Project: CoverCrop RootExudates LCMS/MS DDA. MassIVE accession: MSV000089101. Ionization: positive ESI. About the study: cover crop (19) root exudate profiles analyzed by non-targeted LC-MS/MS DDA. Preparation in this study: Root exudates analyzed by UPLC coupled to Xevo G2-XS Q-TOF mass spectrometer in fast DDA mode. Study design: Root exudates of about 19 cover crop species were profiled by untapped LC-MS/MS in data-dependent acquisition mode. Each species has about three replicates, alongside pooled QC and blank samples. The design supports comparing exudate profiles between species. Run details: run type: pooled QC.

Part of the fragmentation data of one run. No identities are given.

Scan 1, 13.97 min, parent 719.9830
[138.074,26], [149.132,29], [165.167,38], [277.140,28], [351.202,22], [391.324,23], [401.391,42], [642.596,24], [657.495,22], [657.562,95], [657.617,23], [684.486,28], [684.562,25], [719.993,999]

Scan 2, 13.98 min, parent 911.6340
[236.145,510], [299.099,510], [370.294,510], [399.220,574], [434.417,956], [631.316,595], [719.991,701], [830.950,552], [835.736,999], [840.666,616], [847.570,510], [867.965,680], [893.735,616], [896.315,616]

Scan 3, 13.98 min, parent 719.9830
[153.058,82], [179.142,160], [307.266,85], [374.354,94], [422.388,367], [499.367,94], [524.535,78], [600.543,113], [657.571,82], [657.602,169], [675.566,78], [680.523,122], [718.035,91], [719.976,999]

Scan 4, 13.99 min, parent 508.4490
[93.071,44], [95.086,44], [100.106,66], [100.113,131], [127.077,46], [133.092,90], [159.120,46], [252.230,63], [270.244,999], [342.191,49], [365.183,49], [406.204,44], [491.512,51], [508.445,44]

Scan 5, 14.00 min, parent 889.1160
[220.174,444], [281.253,444], [293.160,444], [300.176,444], [331.255,666], [332.081,444], [339.152,866], [447.424,489], [700.537,466], [809.698,999], [828.938,932], [842.684,533], [843.626,577], [848.247,866]

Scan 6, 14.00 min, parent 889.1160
[138.054,89], [151.071,63], [238.209,52], [253.144,52], [319.271,109], [330.250,101], [410.160,63], [429.082,52], [452.321,58], [465.311,52], [532.402,69], [541.455,52], [784.551,58], [889.107,999]

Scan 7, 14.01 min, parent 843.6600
[205.087,79], [244.182,171], [255.227,66], [327.138,79], [478.309,70], [483.355,168], [508.580,76], [529.327,89], [680.457,95], [707.292,158], [730.629,89], [753.489,108], [803.089,98], [843.672,999]

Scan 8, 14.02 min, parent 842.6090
[117.093,999], [137.138,403], [175.131,403], [191.066,671], [215.152,328], [253.085,328], [331.226,701], [361.249,641], [408.288,447], [462.110,343], [545.501,522], [578.532,343], [579.355,418], [680.469,611]

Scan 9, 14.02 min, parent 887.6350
[101.064,555], [176.140,555], [331.316,944], [339.328,944], [445.361,555], [491.360,555], [617.550,749], [690.085,777], [697.628,666], [764.896,611], [809.687,999], [826.663,583], [829.581,666], [829.669,666]

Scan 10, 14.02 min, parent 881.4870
[111.123,93], [124.060,48], [126.097,50], [169.088,105], [654.458,75], [731.116,68], [739.795,60], [740.806,73], [774.971,88], [798.620,60], [803.953,53], [826.557,53], [863.647,50], [881.499,999]

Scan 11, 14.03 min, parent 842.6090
[193.137,636], [288.215,568], [317.220,704], [367.356,545], [389.249,568], [459.904,704], [510.484,749], [558.374,749], [559.428,568], [687.653,636], [726.551,568], [778.624,568], [807.542,999], [825.647,976]

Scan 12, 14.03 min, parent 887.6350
[238.123,539], [251.156,999], [320.162,500], [515.458,420], [533.496,439], [570.586,480], [587.536,420], [631.483,480], [655.362,420], [802.955,519], [803.644,679], [820.833,579], [822.002,460], [828.624,500]

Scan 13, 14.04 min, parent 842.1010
[215.149,531], [235.158,202], [244.169,999], [311.233,175], [313.202,208], [456.985,222], [465.700,168], [583.445,249], [601.509,222], [604.046,175], [622.418,262], [692.994,188], [720.489,181], [779.700,168]

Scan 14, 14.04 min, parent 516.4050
[91.055,611], [116.981,647], [119.090,629], [125.136,463], [141.093,500], [187.148,463], [193.199,444], [275.195,426], [363.183,370], [416.269,333], [472.251,333], [473.263,500], [474.412,999], [505.944,333]

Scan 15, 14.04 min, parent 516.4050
[64.977,435], [95.085,459], [97.102,484], [133.092,822], [223.217,435], [271.129,484], [327.220,484], [362.348,532], [421.360,919], [428.251,895], [459.342,508], [476.241,702], [507.600,604], [516.401,999]

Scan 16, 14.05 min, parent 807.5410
[101.058,26], [159.122,27], [183.055,41], [223.130,24], [389.299,27], [511.437,26], [553.504,27], [558.460,32], [562.245,36], [602.430,28], [637.898,28], [702.487,118], [747.536,44], [807.553,999]

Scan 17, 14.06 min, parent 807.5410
[123.117,38], [227.129,40], [369.365,38], [513.795,55], [545.483,51], [553.202,53], [554.446,51], [592.490,45], [603.379,51], [687.598,55], [744.652,49], [790.661,43], [796.552,40], [807.537,999]

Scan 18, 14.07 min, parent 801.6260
[211.157,100], [222.069,65], [263.149,178], [291.215,152], [407.793,71], [437.326,78], [445.371,68], [500.553,75], [640.262,68], [641.986,84], [652.479,91], [713.504,175], [784.790,81], [801.622,999]

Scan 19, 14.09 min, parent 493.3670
[87.049,252], [89.060,200], [97.100,231], [100.117,368], [111.040,210], [128.072,273], [182.159,326], [210.146,974], [210.155,939], [211.153,210], [269.144,200], [381.254,999], [381.278,568], [385.177,357]

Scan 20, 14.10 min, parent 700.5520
[177.103,215], [220.106,154], [251.126,154], [289.249,161], [307.193,200], [313.241,161], [392.857,184], [491.290,476], [572.647,269], [583.556,161], [640.528,208], [654.494,154], [671.433,192], [700.558,999]

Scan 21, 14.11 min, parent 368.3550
[244.115,685], [291.121,999], [326.945,628], [327.073,542]

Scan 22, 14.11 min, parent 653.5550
[113.098,271], [142.087,208], [175.134,240], [250.226,396], [256.270,208], [309.312,208], [319.272,333], [497.253,229], [542.285,271], [555.208,208], [573.506,250], [591.495,250], [626.297,343], [653.556,999]

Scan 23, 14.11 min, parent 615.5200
[90.064,473], [137.136,526], [175.135,578], [177.107,605], [196.177,473], [221.111,473], [221.140,631], [266.164,473], [315.208,526], [333.284,999], [402.464,552], [485.305,526], [597.533,605], [598.529,526]

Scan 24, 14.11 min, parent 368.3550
[91.057,514], [116.111,514], [163.074,514], [168.078,799], [168.112,999], [187.062,514], [271.126,571], [296.159,999], [311.234,571], [327.228,714]

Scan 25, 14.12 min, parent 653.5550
[95.045,393], [109.098,333], [121.102,318], [123.121,424], [173.147,348], [191.186,454], [285.246,363], [370.227,999], [375.329,484], [563.400,530], [590.536,363], [618.589,530], [625.421,363], [634.117,424]

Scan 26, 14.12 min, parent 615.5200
[133.084,320], [135.085,306], [177.096,413], [196.175,320], [225.093,386], [301.253,320], [416.255,413], [473.220,999], [506.416,653], [516.486,333], [533.967,360], [557.493,640], [574.231,320], [599.566,453]

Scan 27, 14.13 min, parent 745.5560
[206.140,364], [296.159,187], [351.155,187], [415.062,702], [432.370,204], [482.160,222], [517.451,204], [531.499,355], [543.481,302], [545.336,222], [617.478,249], [643.596,231], [655.674,213], [745.553,999]

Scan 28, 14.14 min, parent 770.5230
[139.110,44], [266.099,33], [281.064,68], [313.244,39], [388.245,77], [389.355,44], [419.939,95], [455.324,37], [551.535,44], [559.559,37], [594.058,39], [645.408,35], [686.458,37], [770.524,999]

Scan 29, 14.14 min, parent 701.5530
[319.228,157], [363.276,163], [375.286,189], [511.837,314], [543.495,157], [563.000,189], [613.669,183], [617.549,268], [639.553,209], [641.554,170], [659.562,222], [670.682,163], [673.774,157], [701.548,999]

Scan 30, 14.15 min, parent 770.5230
[163.147,70], [220.093,66], [248.210,60], [295.134,63], [358.360,76], [461.994,111], [524.340,95], [565.475,57], [587.495,76], [671.565,63], [685.458,60], [687.509,63], [753.619,70], [770.515,999]

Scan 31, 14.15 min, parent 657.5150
[89.060,99], [119.092,104], [126.103,70], [133.091,67], [177.172,91], [279.235,70], [387.353,78], [413.289,75], [496.322,64], [587.275,70], [597.522,78], [597.560,94], [598.527,104], [657.520,999]

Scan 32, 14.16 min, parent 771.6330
[112.120,550], [143.074,530], [193.081,612], [267.180,489], [436.329,999], [486.470,530], [491.393,795], [587.382,510], [592.565,489], [601.603,469], [636.532,754], [683.587,489], [725.605,489], [726.639,489]

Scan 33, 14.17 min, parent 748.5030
[283.234,185], [319.306,91], [446.334,95], [515.455,99], [517.367,86], [546.351,91], [566.017,104], [620.559,349], [636.292,151], [660.553,91], [689.607,203], [691.574,121], [729.000,104], [748.495,999]

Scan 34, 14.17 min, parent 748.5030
[115.077,57], [256.073,52], [283.308,35], [338.951,46], [369.385,32], [383.185,42], [443.352,32], [475.372,48], [485.400,41], [491.553,31], [649.573,44], [669.294,35], [714.661,32], [748.513,999]

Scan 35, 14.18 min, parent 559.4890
[100.111,150], [141.133,269], [207.008,166], [257.022,150], [345.256,364], [374.851,142], [401.319,293], [474.231,222], [499.441,150], [501.452,166], [501.475,999], [506.479,269], [516.174,206], [525.525,182]

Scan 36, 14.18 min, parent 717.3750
[115.081,500], [123.073,719], [178.175,999], [277.164,579], [291.244,519], [358.073,479], [395.231,539], [497.256,479], [512.322,559], [529.486,599], [597.453,639], [629.529,500], [655.555,559], [677.475,500]

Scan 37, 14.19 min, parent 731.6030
[179.100,210], [333.285,70], [374.280,109], [441.335,85], [502.474,173], [516.405,70], [532.342,106], [561.468,79], [561.484,91], [586.464,76], [668.530,82], [669.578,91], [671.573,125], [731.596,999]

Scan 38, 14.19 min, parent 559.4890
[124.127,705], [129.058,822], [138.149,881], [207.016,940], [235.093,705], [453.340,646], [474.009,646], [486.359,617], [501.454,587], [502.482,793], [519.265,999], [519.486,881]

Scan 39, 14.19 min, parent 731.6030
[151.156,807], [165.059,480], [188.109,999], [198.130,519], [249.261,461], [265.174,480], [363.287,826], [410.328,826], [417.376,461], [433.341,442], [495.464,768], [575.422,442], [621.448,941], [659.334,461]

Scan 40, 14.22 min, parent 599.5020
[89.064,440], [163.119,999], [301.072,339], [385.204,322], [479.352,440], [559.525,670], [559.536,294]

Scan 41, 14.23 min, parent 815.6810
[147.068,199], [221.086,294], [222.089,101], [295.106,147], [355.064,353], [356.068,184], [394.368,94], [465.312,154], [499.275,154], [503.119,119], [636.621,126], [665.925,115], [727.604,234], [815.686,999]

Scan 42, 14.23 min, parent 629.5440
[122.073,64], [133.071,64], [137.134,92], [189.041,81], [313.279,53], [416.251,90], [419.191,162], [431.327,112], [515.309,76], [569.509,131], [571.485,81], [572.389,73], [584.479,59], [629.547,999]

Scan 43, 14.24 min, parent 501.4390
[135.077,438], [170.103,224], [242.285,204], [277.155,337], [277.174,214], [295.166,184], [295.181,999], [318.297,235], [463.471,184], [484.447,184]

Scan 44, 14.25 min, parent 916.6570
[74.097,500], [111.086,477], [115.074,567], [468.553,726], [491.299,658], [533.336,500], [587.510,477], [605.355,613], [615.354,635], [682.317,477], [760.622,522], [778.644,545], [874.592,635], [889.526,999]

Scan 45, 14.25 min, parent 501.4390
[109.101,164], [123.113,128], [262.155,178], [281.026,185], [295.160,136], [295.178,999], [411.156,350], [415.049,128], [439.219,128], [461.402,392]

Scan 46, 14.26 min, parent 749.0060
[115.080,30], [469.344,23], [520.378,19], [540.423,51], [549.793,17], [584.837,23], [591.485,21], [603.574,18], [636.432,26], [648.567,22], [682.095,21], [704.466,19], [704.630,31], [749.010,999]

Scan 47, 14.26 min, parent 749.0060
[101.049,32], [369.365,16], [372.249,15], [413.380,17], [415.348,16], [605.515,21], [615.599,17], [649.023,17], [669.621,19], [692.456,16], [703.471,16], [704.613,17], [715.466,26], [749.014,999]

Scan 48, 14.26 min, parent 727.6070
[88.078,512], [115.074,487], [261.265,658], [341.016,560], [373.287,999], [413.333,585], [563.423,682], [569.576,829], [587.464,536], [592.386,585], [598.519,609], [600.589,536], [625.586,829], [683.560,633]

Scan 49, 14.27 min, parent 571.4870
[96.090,600], [282.301,933], [295.174,633], [391.225,600], [429.356,999], [473.157,666], [531.340,800], [537.354,633]

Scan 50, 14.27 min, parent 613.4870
[113.140,500], [225.219,388], [255.157,444], [259.201,388], [262.723,999], [319.396,370], [415.253,388], [518.493,370], [542.985,407], [569.825,500], [570.519,500], [572.501,463], [572.514,594], [590.054,370]

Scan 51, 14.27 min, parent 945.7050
[125.138,129], [151.068,85], [151.078,117], [532.517,89], [602.995,89], [645.593,97], [690.639,101], [750.844,198], [770.191,101], [802.479,145], [843.872,85], [854.299,105], [945.711,999]

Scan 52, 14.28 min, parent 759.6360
[166.853,124], [281.229,72], [319.159,72], [330.145,54], [375.239,74], [516.394,65], [643.041,72], [659.560,52], [673.703,57], [701.361,76], [713.490,57], [713.571,83], [741.665,85], [759.632,999]

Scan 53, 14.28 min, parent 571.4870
[89.061,571], [124.089,884], [151.035,828], [231.035,999], [254.247,685], [472.435,514], [485.418,628], [494.383,685], [526.686,714], [560.649,571]

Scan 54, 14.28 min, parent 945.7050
[221.151,50], [613.482,42], [661.598,44], [672.727,46], [729.605,48], [759.628,42], [781.791,44], [787.575,59], [797.647,42], [809.847,48], [865.586,42], [882.574,42], [927.974,82], [945.705,999]

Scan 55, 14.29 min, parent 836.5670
[197.122,29], [249.149,27], [267.118,30], [293.248,36], [358.074,29], [492.365,29], [683.461,30], [712.661,27], [714.585,33], [737.618,30], [738.507,39], [802.175,27], [802.200,37], [836.563,999]

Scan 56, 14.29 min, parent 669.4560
[189.010,558], [256.234,999], [341.016,676], [343.014,587], [437.275,823], [446.272,617], [447.290,558], [453.247,676], [553.363,764], [578.302,647], [582.200,587], [606.890,587], [625.533,617], [625.560,735]

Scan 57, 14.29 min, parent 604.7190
[107.971,473], [119.086,657], [195.065,473], [236.166,500], [253.146,789], [416.770,999], [431.271,526], [433.466,578], [458.444,683], [491.103,552], [499.067,578], [522.974,631], [568.570,841], [594.519,631]

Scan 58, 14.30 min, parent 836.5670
[142.109,73], [181.157,34], [235.212,25], [436.216,35], [483.358,26], [505.108,24], [515.507,24], [523.034,35], [551.958,29], [600.504,25], [608.274,32], [690.438,26], [800.647,25], [836.568,999]

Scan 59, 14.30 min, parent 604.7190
[123.125,344], [151.155,999], [163.114,299], [195.117,314], [239.107,359], [280.177,763], [330.180,314], [349.249,329], [357.654,434], [365.262,314], [463.107,299], [532.296,523], [545.275,359], [601.643,538]

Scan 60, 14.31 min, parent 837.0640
[399.325,32], [435.328,25], [463.417,25], [491.447,50], [579.102,24], [630.038,27], [650.589,29], [657.648,27], [664.572,48], [754.958,31], [766.669,33], [816.944,28], [820.899,32], [837.067,999]

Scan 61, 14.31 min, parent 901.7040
[109.072,196], [198.119,174], [265.142,159], [291.728,181], [337.187,174], [413.358,151], [507.157,181], [548.345,159], [676.517,174], [755.957,151], [828.569,151], [859.060,227], [898.027,151], [901.700,999]

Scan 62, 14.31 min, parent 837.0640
[178.058,35], [244.211,34], [279.180,40], [310.240,34], [425.075,52], [479.287,89], [505.181,44], [537.454,34], [559.467,40], [706.528,52], [708.898,42], [731.519,42], [814.539,37], [837.058,999]

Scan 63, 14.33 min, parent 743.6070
[181.045,83], [447.300,74], [459.385,108], [581.502,89], [585.481,178], [599.529,86], [641.440,74], [683.581,80], [684.537,111], [697.540,92], [698.443,102], [714.589,129], [728.509,142], [743.615,999]

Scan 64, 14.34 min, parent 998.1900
[151.148,40], [193.077,40], [260.010,66], [296.102,42], [368.176,68], [430.087,55], [505.401,44], [649.469,40], [712.993,40], [749.512,42], [785.531,42], [931.613,42], [936.622,57], [998.185,999]

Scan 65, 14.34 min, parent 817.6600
[97.103,65], [201.164,92], [322.905,111], [435.413,92], [505.414,80], [515.449,114], [550.354,83], [560.467,71], [587.502,71], [599.540,95], [622.283,65], [643.555,126], [703.584,86], [817.653,999]

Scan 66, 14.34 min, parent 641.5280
[95.086,315], [175.130,233], [249.741,326], [410.036,443], [426.960,303], [433.306,280], [459.269,210], [556.424,221], [557.452,280], [557.506,559], [565.448,210], [581.409,221], [641.524,999]

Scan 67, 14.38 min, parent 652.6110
[81.071,271], [263.242,228], [321.208,228], [381.296,228], [445.427,391], [533.359,999], [559.743,261], [574.525,261], [607.360,434], [607.388,608], [607.423,402], [608.388,261], [608.408,250], [613.391,239]

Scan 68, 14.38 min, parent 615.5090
[113.131,713], [163.143,599], [217.073,571], [243.142,799], [312.229,542], [337.241,685], [389.844,999], [471.434,885], [473.430,628], [501.424,857], [526.401,542], [532.984,857], [597.486,713], [597.551,571]

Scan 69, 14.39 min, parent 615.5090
[123.117,555], [123.946,333], [133.083,460], [169.127,634], [177.125,793], [253.065,333], [348.273,650], [433.284,460], [471.269,317], [528.512,602], [557.498,381], [558.505,381], [562.362,539], [615.502,999]

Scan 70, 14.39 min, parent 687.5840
[157.106,43], [207.094,56], [223.136,45], [251.163,83], [342.018,70], [355.065,90], [429.094,84], [432.087,79], [433.099,52], [517.455,92], [532.510,164], [588.522,45], [616.537,66], [687.591,999]

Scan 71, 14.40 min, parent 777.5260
[100.115,191], [116.126,174], [284.194,168], [455.302,264], [514.238,152], [523.509,202], [523.939,999], [534.433,112], [636.627,112], [649.298,118], [696.980,118], [698.468,118], [709.481,118], [732.668,118]

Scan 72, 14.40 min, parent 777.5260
[101.105,45], [427.092,37], [467.258,55], [506.341,38], [573.528,65], [575.408,43], [575.483,33], [615.555,40], [617.504,33], [693.497,35], [714.540,32], [722.698,33], [757.002,35], [777.537,999]

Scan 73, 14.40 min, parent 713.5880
[163.151,881], [175.131,588], [178.170,823], [186.122,588], [301.098,676], [407.309,852], [454.768,647], [489.068,617], [495.444,705], [505.087,588], [508.108,647], [547.725,734], [653.420,999], [695.271,617]

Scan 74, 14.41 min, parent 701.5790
[81.033,59], [99.084,66], [193.117,55], [203.186,57], [221.123,116], [249.187,70], [503.326,49], [583.556,68], [585.291,57], [599.571,55], [655.567,53], [659.351,53], [683.528,57], [701.581,999]

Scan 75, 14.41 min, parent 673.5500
[85.063,337], [179.077,467], [319.062,285], [323.156,311], [445.376,480], [501.461,545], [503.494,493], [510.457,999], [516.435,311], [589.443,635], [611.551,324], [653.887,311], [655.544,584], [655.584,311]

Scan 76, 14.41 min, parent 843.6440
[119.086,617], [181.096,734], [222.128,705], [501.433,617], [521.387,999], [559.557,588], [566.508,617], [713.612,588], [719.952,822], [758.543,705], [759.394,588], [763.660,647], [776.276,764], [807.693,588]

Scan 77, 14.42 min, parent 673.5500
[137.094,673], [311.872,543], [335.226,500], [359.336,521], [408.264,608], [428.302,999], [459.420,586], [459.715,500], [490.263,565], [501.471,673], [503.311,500], [586.548,825], [619.603,934], [639.629,825]

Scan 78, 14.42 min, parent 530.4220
[173.138,555], [283.260,352], [288.122,388], [295.170,333], [349.726,999], [400.271,407], [422.728,333], [452.264,370], [458.748,740], [490.328,352], [493.248,444], [520.422,333]

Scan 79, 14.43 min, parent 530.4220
[109.074,533], [193.192,644], [235.216,999], [265.153,555], [362.322,466], [471.415,533], [494.312,400]

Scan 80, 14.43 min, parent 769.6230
[100.114,73], [113.055,45], [175.133,49], [177.103,66], [269.247,130], [369.233,49], [616.546,47], [671.525,43], [698.253,47], [709.539,41], [725.616,51], [730.504,90], [733.568,51], [769.612,999]

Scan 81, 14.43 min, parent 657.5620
[133.093,850], [161.102,638], [229.045,425], [317.172,638], [351.653,553], [399.265,616], [429.287,638], [433.343,999], [454.298,701], [459.279,850], [545.481,446], [567.061,744], [617.327,914], [640.513,850]

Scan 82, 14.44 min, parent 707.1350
[173.155,379], [255.136,238], [278.202,260], [355.131,379], [553.317,227], [593.957,206], [607.374,931], [619.568,206], [645.597,476], [663.450,444], [666.489,314], [669.527,216], [672.502,227], [707.140,999]

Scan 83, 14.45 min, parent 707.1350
[92.063,886], [163.112,636], [198.130,590], [221.134,749], [239.121,681], [504.504,477], [507.361,545], [555.297,500], [591.418,522], [607.391,568], [620.950,477], [644.607,477], [661.375,568], [663.443,999]

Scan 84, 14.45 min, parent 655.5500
[165.090,500], [189.049,724], [227.129,825], [336.328,475], [364.896,649], [395.960,450], [409.390,450], [539.436,624], [593.336,999], [593.580,450], [610.561,500], [615.534,574], [655.552,670]

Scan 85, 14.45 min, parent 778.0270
[107.971,18], [367.223,26], [487.308,18], [515.307,39], [526.261,25], [551.528,28], [589.512,21], [608.489,18], [659.503,21], [694.505,27], [700.342,33], [755.850,23], [756.461,44], [778.039,999]

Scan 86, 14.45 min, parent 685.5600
[223.079,400], [343.031,380], [355.070,430], [356.067,370], [409.250,420], [429.105,509], [430.090,999], [430.111,270], [431.095,897], [521.499,450], [564.397,300], [587.539,290], [651.522,699], [667.570,380]

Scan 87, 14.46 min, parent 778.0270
[235.130,68], [265.146,70], [276.083,25], [356.070,35], [536.457,28], [571.313,26], [611.418,25], [639.550,34], [683.939,36], [698.639,40], [715.667,36], [723.223,29], [755.828,27], [778.027,999]

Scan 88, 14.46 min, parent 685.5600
[189.086,64], [221.091,71], [223.077,117], [281.055,83], [309.296,67], [342.030,118], [355.070,62], [357.076,69], [413.287,64], [429.080,53], [430.094,62], [441.333,175], [474.425,48], [685.562,999]

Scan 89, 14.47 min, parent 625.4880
[118.057,392], [259.120,412], [294.214,568], [456.138,372], [490.657,509], [562.531,999], [567.963,490], [587.524,588], [613.532,372]

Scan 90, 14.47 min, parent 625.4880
[95.083,450], [111.113,649], [113.061,450], [290.172,475], [295.126,600], [408.269,999], [426.237,525], [485.386,450], [502.803,450], [541.021,500], [545.380,649], [567.463,475]

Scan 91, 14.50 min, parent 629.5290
[133.085,355], [179.070,525], [295.189,309], [317.272,340], [359.249,293], [369.078,309], [416.262,633], [438.283,340], [541.529,999], [542.529,556], [567.564,432], [567.944,355], [611.556,324], [612.537,386]
